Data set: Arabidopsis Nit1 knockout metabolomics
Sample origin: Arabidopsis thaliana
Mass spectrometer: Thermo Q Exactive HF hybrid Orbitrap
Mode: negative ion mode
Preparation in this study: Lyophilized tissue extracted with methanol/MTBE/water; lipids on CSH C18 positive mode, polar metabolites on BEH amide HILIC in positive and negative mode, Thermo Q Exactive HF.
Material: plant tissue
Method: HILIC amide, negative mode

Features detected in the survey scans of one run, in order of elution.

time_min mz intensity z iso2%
12.18 112.984 5.6e5 1 -
12.22 133.013 6.4e5 - -
12.24 112.985 5.0e5 - -
12.28 275.997 3.4e5 - -
12.34 132.867 2.5e5 - -
12.35 133.013 6.9e5 - -
12.35 112.984 5.8e5 - -
12.39 133.013 7.0e5 - -
12.45 133.013 6.6e5 - -
12.45 112.984 5.9e5 - -
12.45 141.867 3.3e5 - -
12.46 395.882 2.3e5 - -
12.60 129.975 2.2e5 - -
12.63 133.013 7.2e5 - -
12.68 128.034 1.9e6 - -
12.69 112.984 6.0e5 - -
12.74 133.013 7.3e5 - -
12.75 129.975 2.3e5 - -
12.80 133.013 8.2e5 - -
12.81 112.985 5.0e5 - -
12.82 101.023 5.2e5 - -
12.84 162.939 2.7e5 - -
12.87 101.023 4.8e5 - -
12.89 101.023 5.1e5 - -
12.90 129.975 2.2e5 - -
12.91 128.034 2.0e6 - -
12.91 112.984 5.7e5 - -
12.97 112.985 4.8e5 - -
12.98 133.013 8.5e5 - -
12.98 128.034 1.9e6 - -
13.00 129.975 2.2e5 - -
13.03 128.034 1.9e6 - -
13.03 245.895 5.3e5 - -
13.03 112.984 5.2e5 1 -
13.03 133.013 7.4e5 - -
13.03 141.867 2.1e5 - -
13.06 129.975 2.2e5 - -
13.07 128.034 1.8e6 - -
13.10 112.984 5.1e5 - -
13.10 129.975 2.3e5 - -
